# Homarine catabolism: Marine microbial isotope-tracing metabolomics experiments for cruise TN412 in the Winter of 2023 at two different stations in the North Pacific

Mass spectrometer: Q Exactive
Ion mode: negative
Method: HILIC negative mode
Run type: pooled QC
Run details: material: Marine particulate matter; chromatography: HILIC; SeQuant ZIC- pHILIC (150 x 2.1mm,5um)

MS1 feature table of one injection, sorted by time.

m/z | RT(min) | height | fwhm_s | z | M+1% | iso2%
158.072 | 22.39 | 5.4e4 | 37 | - | - | -
211.912 | 22.40 | 4.6e4 | 11 | - | - | -
92.025 | 22.42 | 4.5e5 | 8 | - | - | -
61.017 | 22.43 | 2.9e5 | 6 | - | - | -
61.004 | 22.43 | 5.6e4 | 13 | - | - | -
186.933 | 22.43 | 4.7e4 | 90 | - | - | -
96.019 | 22.45 | 4.9e4 | 7 | - | - | -
135.944 | 22.46 | 4.5e5 | 171 | - | - | -
184.937 | 22.46 | 1.1e5 | 52 | - | - | -
245.914 | 22.46 | 5.0e4 | 6 | - | - | -
137.940 | 22.49 | 1.5e5 | 46 | - | - | -
346.877 | 22.53 | 5.2e4 | 54 | - | - | -
198.956 | 22.56 | 5.3e4 | 107 | - | - | -
289.897 | 22.57 | 4.6e4 | 15 | - | - | -
247.912 | 22.57 | 4.5e4 | 18 | - | - | -
67.029 | 22.59 | 2.7e5 | 12 | - | - | -
138.030 | 22.59 | 1.9e5 | 13 | - | - | -
123.019 | 22.59 | 1.8e5 | 14 | - | - | -
110.043 | 22.59 | 1.5e5 | 22 | - | - | -
198.078 | 22.59 | 1.1e5 | 19 | - | - | -
97.003 | 22.59 | 8.5e4 | 9 | - | - | -
176.082 | 22.59 | 5.9e4 | 50 | - | - | -
241.085 | 22.59 | 5.6e4 | 11 | - | - | -
196.063 | 22.59 | 5.0e4 | 32 | - | - | -
162.959 | 22.60 | 7.6e4 | 7 | - | - | -
61.036 | 22.60 | 6.0e4 | 52 | - | - | -
232.084 | 22.60 | 4.7e4 | 37 | - | - | -
98.966 | 22.62 | 6.6e4 | 13 | - | - | -
181.072 | 22.62 | 5.6e4 | 9 | - | - | -
155.036 | 22.62 | 5.1e4 | 31 | - | - | -
230.068 | 22.63 | 4.4e4 | 15 | - | - | -
121.059 | 22.65 | 4.7e4 | 36 | - | - | -
73.016 | 22.68 | 2.2e5 | 9 | - | - | -
96.008 | 22.68 | 2.1e5 | 14 | - | - | -
117.020 | 22.68 | 1.5e5 | 9 | - | - | -
185.083 | 22.68 | 8.4e4 | 20 | - | - | -
107.037 | 22.68 | 7.7e4 | 12 | - | - | -
109.003 | 22.68 | 6.6e4 | 8 | - | - | -
156.041 | 22.68 | 5.8e4 | 12 | - | - | -
207.088 | 22.68 | 5.6e4 | 51 | - | - | -
220.084 | 22.68 | 5.5e4 | 10 | - | - | -
170.047 | 22.68 | 5.2e4 | 12 | - | - | -
185.046 | 22.68 | 5.1e4 | 52 | - | - | -
78.918 | 22.68 | 4.9e4 | 20 | - | - | -
195.052 | 22.68 | 4.7e4 | 5 | - | - | -
199.074 | 22.68 | 4.5e4 | 8 | - | - | -
148.062 | 22.68 | 4.4e4 | 21 | - | - | -
162.959 | 22.70 | 1.3e5 | 4 | - | - | -
159.030 | 22.70 | 7.7e4 | 13 | - | - | -
112.051 | 22.70 | 4.8e4 | 24 | - | - | -
61.005 | 22.76 | 4.6e4 | 14 | - | - | -
61.017 | 22.79 | 3.0e5 | 8 | - | - | -
224.907 | 22.79 | 5.2e4 | 10 | - | - | -
228.932 | 22.87 | 6.7e4 | 25 | - | - | -
166.957 | 22.88 | 5.7e4 | 9 | - | - | -
136.014 | 22.88 | 4.9e4 | 18 | - | - | -
76.990 | 22.92 | 2.1e5 | 124 | - | - | -
214.081 | 22.92 | 1.3e5 | 100 | - | - | -
117.928 | 22.92 | 4.6e4 | 60 | - | - | -
314.882 | 22.93 | 4.9e4 | 29 | - | - | -
135.944 | 22.95 | 1.1e5 | 20 | - | - | -
163.051 | 22.96 | 6.7e4 | 8 | - | - | -
170.057 | 22.99 | 4.8e4 | 6 | - | - | -
61.004 | 23.03 | 4.7e4 | 6 | - | - | -
207.953 | 23.04 | 4.4e4 | 13 | - | - | -
61.017 | 23.07 | 2.3e5 | 6 | - | - | -
86.024 | 23.09 | 4.7e5 | 6 | - | - | -
138.030 | 23.09 | 1.4e5 | 22 | - | - | -
122.967 | 23.09 | 9.5e4 | 5 | - | - | -
166.957 | 23.09 | 4.8e4 | 8 | - | - | -
107.024 | 23.10 | 4.8e5 | 5 | - | - | -
162.959 | 23.10 | 1.1e5 | 13 | - | - | -
274.909 | 23.12 | 5.5e4 | 29 | - | - | -
123.019 | 23.15 | 1.6e5 | 29 | - | - | -
108.019 | 23.17 | 4.4e5 | 36 | - | - | -
98.024 | 23.18 | 4.7e5 | 28 | - | - | -
256.891 | 23.20 | 5.8e4 | 58 | - | - | -
208.950 | 23.20 | 4.8e4 | 36 | - | - | -
107.037 | 23.21 | 6.2e4 | 8 | - | - | -
148.961 | 23.23 | 3.5e5 | 99 | - | - | -
134.981 | 23.23 | 1.0e5 | 74 | - | - | -
286.889 | 23.24 | 5.4e4 | 9 | - | - | -
84.008 | 23.26 | 1.7e5 | 25 | - | - | -
93.008 | 23.27 | 4.2e5 | 7 | - | - | -
135.030 | 23.27 | 1.6e5 | 18 | - | - | -
110.024 | 23.27 | 1.3e5 | 16 | - | - | -
135.019 | 23.27 | 1.2e5 | 26 | - | - | -
139.062 | 23.27 | 4.8e4 | 34 | - | - | -
186.067 | 23.27 | 4.7e4 | 5 | - | - | -
132.983 | 23.29 | 3.2e5 | 98 | - | - | -
76.990 | 23.29 | 2.8e5 | 69 | - | - | -
222.930 | 23.29 | 1.0e5 | 26 | - | - | -
174.941 | 23.29 | 6.7e4 | 43 | - | - | -
206.068 | 23.29 | 5.3e4 | 4 | - | - | -
206.952 | 23.31 | 1.4e5 | 41 | - | - | -
283.880 | 23.31 | 5.5e4 | 19 | - | - | -
133.984 | 23.32 | 8.5e4 | 52 | - | - | -
314.882 | 23.32 | 6.7e4 | 5 | - | - | -
149.962 | 23.32 | 5.9e4 | 37 | - | - | -
96.969 | 23.34 | 1.6e5 | 87 | - | - | -
